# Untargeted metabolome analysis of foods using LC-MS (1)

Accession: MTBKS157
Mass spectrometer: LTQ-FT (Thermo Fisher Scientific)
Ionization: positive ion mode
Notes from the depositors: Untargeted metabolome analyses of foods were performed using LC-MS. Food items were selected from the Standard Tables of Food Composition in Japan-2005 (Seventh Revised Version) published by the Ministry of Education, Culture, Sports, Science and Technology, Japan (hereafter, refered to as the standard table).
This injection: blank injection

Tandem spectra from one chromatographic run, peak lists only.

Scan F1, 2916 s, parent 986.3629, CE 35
"Peak m/z","rel_int"
"969.679","100"
"836.174","95"
"943.296","56"
"905.643","53"
"868.261","41"
"610.498","40"
"942.519","33"
"899.413","32"
"913.723","22"
"967.707","20"
"922.982","15"
"871.432","15"
"945.146","11"
"843.959","9"
"631.191","6"
"884.755","5"

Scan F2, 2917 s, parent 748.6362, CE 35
"Peak m/z","rel_int"
"672.930","100"
"706.785","67"
"540.222","44"
"652.881","42"
"728.657","22"

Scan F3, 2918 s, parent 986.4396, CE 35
"Peak m/z","rel_int"
"928.693","100"
"878.725","59"
"598.327","43"
"791.810","32"
"966.598","26"
"597.200","26"
"953.673","25"
"726.429","12"
"679.365","10"
"950.281","10"
"941.715","10"

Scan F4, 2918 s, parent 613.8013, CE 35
"Peak m/z","rel_int"
"455.354","100"
"585.870","77"
"589.382","74"
"527.199","59"
"537.172","50"
"582.870","43"
"568.628","39"
"596.055","38"
"355.092","34"
"358.829","28"
"540.267","21"
"433.317","20"
"522.215","17"
"594.799","13"
"595.430","11"
"348.134","11"

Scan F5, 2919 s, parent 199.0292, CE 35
"Peak m/z","rel_int"
"157.923","100"
"181.074","53"
"96.975","29"
"111.017","17"
"82.963","14"
"106.948","14"
"120.956","13"
"139.069","11"
"94.972","10"
"81.020","10"
"128.166","10"
"92.982","8"
"122.038","7"
"86.057","6"
"124.899","6"
"99.940","6"
"155.965","5"
"135.066","5"
"163.022","5"
"79.089","5"
"155.102","4"
"113.987","4"

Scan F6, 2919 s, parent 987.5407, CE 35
"Peak m/z","rel_int"
"970.189","100"
"899.992","30"
"950.572","13"
"930.260","8"
"846.652","7"

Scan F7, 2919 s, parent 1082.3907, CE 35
"Peak m/z","rel_int"
"1008.409","100"
"1041.328","93"
"1054.563","25"

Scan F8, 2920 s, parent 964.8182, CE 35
"Peak m/z","rel_int"
"855.065","100"
"863.612","60"

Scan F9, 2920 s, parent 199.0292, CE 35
"Peak m/z","rel_int"
"157.968","100"
"181.086","37"
"107.031","17"
"96.980","15"
"120.990","11"
"163.095","10"
"110.979","9"
"82.940","8"
"95.009","7"
"99.949","7"
"93.031","6"
"81.030","6"
"125.047","5"
"180.118","5"
"128.150","5"
"109.005","5"
"139.026","4"
"74.028","3"
"122.894","3"
"71.966","2"
"140.995","2"
"68.960","2"

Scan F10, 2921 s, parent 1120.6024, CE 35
"Peak m/z","rel_int"
"1111.610","100"
"990.423","82"
"536.189","50"
"1001.767","47"
"868.723","42"
"1076.767","38"

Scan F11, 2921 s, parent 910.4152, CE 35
"Peak m/z","rel_int"
"891.622","100"
"806.342","71"
"742.030","44"
"892.484","38"
"831.583","27"
"848.303","18"

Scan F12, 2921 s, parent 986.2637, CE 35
"Peak m/z","rel_int"
"957.284","100"
"949.004","43"
"928.864","29"
"952.999","28"
"869.594","27"
"526.727","21"
"733.116","15"
"683.460","15"
"745.491","13"
"898.655","8"
"949.616","7"
"900.770","6"
"812.122","4"
"941.644","3"

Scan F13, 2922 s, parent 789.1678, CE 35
"Peak m/z","rel_int"
"716.861","100"
"266.031","44"

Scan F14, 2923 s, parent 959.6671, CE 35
"Peak m/z","rel_int"
"941.039","100"
"620.425","17"
"743.476","11"

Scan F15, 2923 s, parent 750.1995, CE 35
"Peak m/z","rel_int"
"716.906","100"
"721.719","94"
"712.004","60"
"495.931","60"
"655.835","51"
"735.083","49"
"732.122","34"
"647.344","31"
"575.323","29"
"709.001","19"

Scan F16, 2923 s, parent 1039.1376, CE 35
"Peak m/z","rel_int"
"757.131","100"
"653.251","72"

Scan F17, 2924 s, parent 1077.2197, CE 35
"Peak m/z","rel_int"
"1061.266","100"
"462.756","71"
"582.253","32"
"1049.786","24"
"1004.816","19"

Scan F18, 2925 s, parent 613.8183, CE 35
"Peak m/z","rel_int"
"597.453","100"
"562.331","88"
"593.253","61"
"455.324","59"
"559.968","49"
"410.316","44"
"566.968","43"
"595.165","38"
"550.028","35"
"568.085","34"
"396.990","30"
"306.907","26"
"596.348","16"

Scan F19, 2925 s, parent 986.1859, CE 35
"Peak m/z","rel_int"
"682.336","100"
"909.430","72"
"965.711","65"
"876.685","31"
"754.561","29"
"916.263","26"
"981.648","24"
"789.699","24"
"688.556","16"
"685.371","12"

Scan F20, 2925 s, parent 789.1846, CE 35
"Peak m/z","rel_int"
"752.193","100"
"779.079","39"
"738.640","27"
"771.105","24"
"696.132","24"
"294.889","12"
"639.202","8"
"265.050","6"

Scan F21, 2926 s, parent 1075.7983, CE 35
"Peak m/z","rel_int"
"867.060","100"
"1032.139","73"
"1014.874","33"
"735.721","31"

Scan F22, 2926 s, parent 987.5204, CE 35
"Peak m/z","rel_int"
"950.342","100"
"653.362","50"
"835.580","44"
"483.222","17"
"336.155","14"
"875.955","8"

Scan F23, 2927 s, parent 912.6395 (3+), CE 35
"Peak m/z","rel_int"
"1992.948","100"
"1983.387","25"
"1949.590","21"
"1929.444","19"
"1961.758","13"
"1970.598","12"
"1886.338","11"
"1976.886","9"
"1908.233","8"
"1927.393","7"
"1953.143","7"
"1985.161","7"
"1856.576","6"
"1973.379","6"
"1974.039","5"
"1982.518","4"
"1959.199","4"
"1880.372","4"
"1903.442","3"
"1868.453","3"
"1998.811","3"
"1988.986","3"

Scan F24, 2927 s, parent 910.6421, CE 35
"Peak m/z","rel_int"
"703.495","100"
"879.255","78"
"878.546","65"
"840.529","56"
"891.711","41"
"354.128","38"
"874.703","24"
"809.027","18"
"882.744","18"
"810.181","15"
"865.201","15"
"465.296","7"

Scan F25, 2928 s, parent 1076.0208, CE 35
"Peak m/z","rel_int"
"976.422","100"
"898.738","65"
"743.952","35"

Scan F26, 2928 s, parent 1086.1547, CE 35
"Peak m/z","rel_int"
"1003.887","100"
"580.556","90"
"943.091","82"

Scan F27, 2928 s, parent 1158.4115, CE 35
"Peak m/z","rel_int"
"992.950","100"
"1130.330","47"
"737.619","32"
"1140.818","29"

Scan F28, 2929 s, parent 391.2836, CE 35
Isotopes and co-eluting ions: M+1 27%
"Peak m/z","rel_int"
"149.008","100"
"166.876","63"
"279.863","42"
"278.952","37"
"374.220","33"
"150.042","29"
"375.309","23"
"361.204","23"
"260.259","21"
"167.942","14"
"325.651","11"
"343.048","10"
"328.962","8"
"283.247","8"
"311.044","7"
"125.054","7"
"373.434","7"
"324.907","6"
"293.307","6"
"356.922","5"
"322.109","5"
"369.296","5"

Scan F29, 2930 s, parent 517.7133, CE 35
"Peak m/z","rel_int"
"499.638","100"
"170.153","42"
"325.027","39"

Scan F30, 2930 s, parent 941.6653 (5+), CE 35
"Peak m/z","rel_int"
"1985.282","100"
"1992.183","21"
"1902.793","18"
"1972.282","16"
"1971.439","8"
"1939.842","6"
"1994.014","6"
"1974.861","4"
"1876.171","4"
"1977.077","4"
"1990.856","4"
"1998.135","3"
"1922.528","2"
